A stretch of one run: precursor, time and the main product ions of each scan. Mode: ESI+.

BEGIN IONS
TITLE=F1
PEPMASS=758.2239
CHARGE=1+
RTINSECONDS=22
62.9908 5
73.0476 38
91.0581 58
91.9309 8
95.9658 5
118.0758 5
149.0453 11
155.9293 6
167.0556 41
184.0737 26
224.7923 5
225.0436 29
239.0955 25
281.0514 23
285.0078 11
299.0624 100
300.0627 20
344.9768 21
355.0722 11
359.0293 27
396.7145 5
415.0350 12
429.0919 10
503.1080 23
504.1032 8
525.4907 6
END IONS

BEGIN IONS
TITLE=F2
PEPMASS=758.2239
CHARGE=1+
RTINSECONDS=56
56.9337 4
73.0477 30
91.0582 61
91.9311 8
149.0446 10
167.0549 43
184.0739 13
225.0233 7
225.0438 31
226.0435 6
239.0952 26
281.0511 12
299.0618 100
300.0620 6
344.9763 11
355.0703 10
359.0306 26
415.8506 6
420.2761 6
429.0881 22
503.1067 21
END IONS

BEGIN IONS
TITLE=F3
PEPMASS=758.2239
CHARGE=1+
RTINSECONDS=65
58.0090 5
73.0477 32
91.0580 54
91.9298 9
149.0442 12
167.0556 39
184.0740 24
225.0433 13
233.9577 5
239.0949 25
281.0536 10
285.0098 9
299.0617 100
300.0639 11
337.4188 5
344.9774 27
355.0689 8
359.0300 34
429.0892 10
503.1074 24
504.1073 7
606.8324 6
669.9102 6
723.3211 6
END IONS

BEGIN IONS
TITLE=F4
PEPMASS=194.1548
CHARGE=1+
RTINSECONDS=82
58.0660 12
71.9525 3
89.0603 3
107.0497 4
135.0444 56
135.1170 4
136.0479 3
154.0954 3
159.1165 6
194.1544 100
END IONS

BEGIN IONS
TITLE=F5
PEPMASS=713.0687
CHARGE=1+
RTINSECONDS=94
71.0378 17
73.0348 4
88.0642 16
90.0614 9
91.9304 4
177.0436 79
179.0408 100
181.0378 20
232.0444 4
283.0503 29
285.0473 67
287.0445 43
336.0532 18
338.0507 56
340.0478 49
342.0440 4
391.0535 8
393.0505 12
END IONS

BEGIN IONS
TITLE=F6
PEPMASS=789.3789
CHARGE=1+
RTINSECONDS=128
184.0738 6
375.1780 11
437.1944 100
438.1970 16
END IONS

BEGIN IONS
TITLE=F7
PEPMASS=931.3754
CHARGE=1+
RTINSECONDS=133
437.1943 14
517.1738 100
518.1773 14
END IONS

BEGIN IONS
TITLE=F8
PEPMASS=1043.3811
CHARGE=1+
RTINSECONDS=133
127.0158 5
517.1737 100
518.1772 14
549.1999 75
550.2034 12
END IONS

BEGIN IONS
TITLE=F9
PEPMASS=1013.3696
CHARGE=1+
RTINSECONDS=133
127.0158 5
487.1631 46
488.1660 7
517.1740 100
518.1774 44
519.1865 33
520.1911 4
549.2000 87
550.2042 12
END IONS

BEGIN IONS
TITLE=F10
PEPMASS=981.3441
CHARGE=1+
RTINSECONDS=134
487.1624 46
488.1660 6
517.1733 100
518.1769 16
END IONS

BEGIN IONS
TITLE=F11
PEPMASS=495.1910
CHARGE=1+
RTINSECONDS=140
83.0499 44
113.0004 17
165.0314 18
181.0261 6
189.0316 18
195.0421 100
196.0452 4
245.0940 6
439.1290 29
440.1342 4
495.1920 49
END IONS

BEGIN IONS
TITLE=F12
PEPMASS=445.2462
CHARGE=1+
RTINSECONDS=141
59.0613 100
83.0499 17
175.0158 6
389.1366 15
END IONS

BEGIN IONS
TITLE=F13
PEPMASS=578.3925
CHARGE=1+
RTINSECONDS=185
86.0971 13
125.0002 6
184.0736 100
520.3406 22
END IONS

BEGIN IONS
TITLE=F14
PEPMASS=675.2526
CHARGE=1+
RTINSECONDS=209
59.0613 100
83.0500 7
503.0784 7
559.1448 12
615.2058 6
END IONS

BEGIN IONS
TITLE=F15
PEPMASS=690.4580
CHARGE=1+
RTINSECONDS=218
203.1070 18
259.1696 100
260.1731 13
END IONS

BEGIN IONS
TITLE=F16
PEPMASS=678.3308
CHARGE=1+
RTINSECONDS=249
57.0708 17
83.0498 27
141.0700 5
147.1170 24
175.0155 4
227.0470 4
239.0468 10
337.0237 60
338.0272 4
393.0865 28
469.1184 13
525.1810 48
526.1841 9
581.2434 76
582.2469 17
637.3059 100
638.3095 24
END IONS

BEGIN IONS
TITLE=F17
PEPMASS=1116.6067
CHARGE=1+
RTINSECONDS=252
91.9332 6
155.0087 6
210.9980 5
246.7303 6
248.1723 6
268.0957 6
288.3227 5
289.8045 5
294.9455 7
308.2945 8
324.8000 6
339.2907 79
340.2922 8
462.2981 35
480.3091 100
481.3090 9
632.6620 6
636.2582 6
882.5621 6
1007.1925 7
1081.8004 8
END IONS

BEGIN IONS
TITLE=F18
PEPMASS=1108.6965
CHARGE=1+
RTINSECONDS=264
91.9297 20
99.0447 100
440.3736 62
441.3779 12
691.3111 15
END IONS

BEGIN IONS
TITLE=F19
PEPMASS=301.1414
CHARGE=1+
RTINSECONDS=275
91.9285 7
102.0920 5
106.0657 15
278.0515 3
301.1420 100
END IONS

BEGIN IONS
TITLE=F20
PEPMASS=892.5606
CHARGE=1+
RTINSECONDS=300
91.9280 11
91.9342 6
104.1077 11
163.0392 62
184.0744 11
203.1072 15
219.1017 100
219.1743 4
220.1046 5
259.1696 90
260.1728 13
746.3820 4
END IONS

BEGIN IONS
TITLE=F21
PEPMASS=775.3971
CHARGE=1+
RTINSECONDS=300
59.0613 100
91.9281 13
91.9344 8
104.1076 4
184.0732 11
END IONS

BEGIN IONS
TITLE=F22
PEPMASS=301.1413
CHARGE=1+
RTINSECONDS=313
59.0613 5
91.9312 5
106.0657 16
133.0860 3
301.1425 100
END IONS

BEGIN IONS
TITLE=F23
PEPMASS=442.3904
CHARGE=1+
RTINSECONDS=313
57.0707 4
59.0613 37
71.0864 5
99.0447 100
442.3902 31
END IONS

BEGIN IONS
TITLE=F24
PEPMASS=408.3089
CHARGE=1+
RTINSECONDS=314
81.0193 100
89.0604 8
94.0270 39
108.0425 12
122.0583 7
136.0736 10
150.0893 11
164.1050 14
178.1205 14
192.1364 11
206.1520 14
220.1669 6
221.1752 38
222.1808 5
236.1626 16
248.1622 4
249.2062 7
250.1781 80
251.1811 8
266.1731 25
278.2099 11
294.2053 4
346.3080 5
362.3012 7
406.2946 7
END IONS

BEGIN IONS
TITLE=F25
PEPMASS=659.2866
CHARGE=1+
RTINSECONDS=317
58.0352 5
59.0613 11
59.9316 5
64.0739 5
83.0501 5
86.0970 7
89.9339 5
91.9301 17
104.1077 10
124.1377 5
175.9557 5
184.0733 5
434.4073 8
534.4940 6
558.1588 8
641.3402 6
659.2874 100
END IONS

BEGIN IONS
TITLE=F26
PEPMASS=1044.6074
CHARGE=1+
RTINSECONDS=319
81.0193 52
86.0972 5
91.9324 6
94.0270 24
108.0426 5
136.0737 6
150.0893 10
164.1049 10
178.1203 11
184.0738 20
192.1361 7
206.1520 12
220.1671 8
221.1752 54
222.1818 11
236.1625 24
248.1622 6
249.1689 5
250.1779 100
251.1802 7
266.1729 44
362.3036 21
406.2936 14
408.3090 37
409.3134 6
659.2875 45
660.2920 12
713.5137 11
714.5172 6
END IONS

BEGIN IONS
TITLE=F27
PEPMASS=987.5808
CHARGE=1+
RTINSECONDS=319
184.0736 7
219.1749 5
635.2792 5
692.3513 5
873.4402 6
874.4493 10
875.4525 7
885.5171 12
886.5204 4
912.4979 9
913.5079 100
914.5114 45
931.5166 13
932.5295 4
969.5727 5
970.5785 6
987.5812 23
END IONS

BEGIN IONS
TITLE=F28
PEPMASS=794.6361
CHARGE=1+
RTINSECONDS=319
81.0193 43
86.0971 18
94.0270 19
104.1076 5
122.0579 4
125.0003 9
150.0892 5
164.1048 6
178.1203 6
184.0737 100
185.0772 17
186.0782 5
206.1511 6
220.1684 4
221.1751 31
222.1799 8
236.1625 13
250.1779 50
251.1815 11
266.1725 19
362.3039 10
406.2932 5
408.3092 11
409.3119 5
757.5524 4
775.5693 7
776.5640 4
END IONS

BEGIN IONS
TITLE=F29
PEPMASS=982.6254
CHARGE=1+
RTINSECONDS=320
163.0390 6
184.0740 4
188.0837 4
203.1070 23
219.1018 7
259.1695 100
260.1728 11
END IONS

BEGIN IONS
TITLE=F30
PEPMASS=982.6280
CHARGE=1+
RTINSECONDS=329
91.9330 7
184.0740 7
188.0841 5
203.1071 18
259.1696 100
260.1729 13
END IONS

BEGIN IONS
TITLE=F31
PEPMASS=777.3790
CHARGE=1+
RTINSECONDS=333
59.0613 36
88.1128 100
89.1160 11
END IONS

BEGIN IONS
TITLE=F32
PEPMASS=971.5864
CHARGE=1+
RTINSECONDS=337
86.0972 4
91.9311 3
107.9482 2
107.9567 4
108.0601 1
108.0680 2
125.0005 2
184.0737 16
185.0774 1
219.1748 4
259.1691 3
260.1739 1
299.1636 1
301.1778 3
369.2045 4
385.2007 3
443.2419 4
459.2393 2
489.2502 1
529.2785 7
530.2824 2
647.3964 1
693.3954 7
694.3986 2
719.4122 4
720.4200 1
971.5872 100
END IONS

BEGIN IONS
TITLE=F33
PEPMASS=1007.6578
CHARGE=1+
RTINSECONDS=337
86.0970 31
91.9310 36
125.0002 9
184.0735 100
259.1713 7
564.3737 4
785.2579 5
END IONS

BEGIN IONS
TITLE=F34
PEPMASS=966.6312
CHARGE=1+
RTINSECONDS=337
203.1070 20
259.1695 100
260.1729 12
END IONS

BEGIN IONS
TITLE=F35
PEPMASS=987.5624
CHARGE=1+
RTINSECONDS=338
86.0973 4
91.9326 4
109.8425 1
124.9998 1
184.0740 15
381.3752 1
400.6679 1
529.1863 1
697.5054 1
913.5148 2
914.5039 1
918.6439 1
931.5171 1
952.5154 1
954.5783 1
987.5620 100
END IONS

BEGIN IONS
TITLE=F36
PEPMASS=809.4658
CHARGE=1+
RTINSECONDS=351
59.0613 100
91.9322 32
152.9473 4
184.0747 14
735.2858 5
753.1466 4
781.1676 5
809.4540 16
END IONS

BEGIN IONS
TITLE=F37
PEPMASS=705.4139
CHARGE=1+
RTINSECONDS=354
59.0613 100
91.9279 6
91.9342 10
184.0744 13
END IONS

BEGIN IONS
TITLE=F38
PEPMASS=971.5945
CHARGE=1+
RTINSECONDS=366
86.0972 21
91.9306 11
125.0003 13
184.0737 100
219.1748 11
857.4383 8
858.4487 13
859.4440 6
869.5170 9
896.5074 8
897.5132 67
898.5197 35
915.5169 11
END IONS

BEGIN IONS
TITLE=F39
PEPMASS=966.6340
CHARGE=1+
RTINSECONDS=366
83.0497 4
91.9330 12
163.0392 70
163.1122 12
184.0738 17
203.1071 25
219.1017 98
219.1752 18
220.1049 6
259.1698 100
260.1731 17
764.4049 6
END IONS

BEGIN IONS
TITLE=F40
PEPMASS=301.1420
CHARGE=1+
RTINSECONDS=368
62.9309 1
91.9282 3
91.9330 6
102.0921 3
105.1070 2
106.0657 11
107.0693 2
150.0364 2
301.1422 100
END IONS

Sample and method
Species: Homo sapiens
MS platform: Q-Exactive
Preparation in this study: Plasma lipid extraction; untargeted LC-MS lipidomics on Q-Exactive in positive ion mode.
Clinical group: normal control
Method: positive mode LC-MS, Q-Exactive
Material: plasma
Title: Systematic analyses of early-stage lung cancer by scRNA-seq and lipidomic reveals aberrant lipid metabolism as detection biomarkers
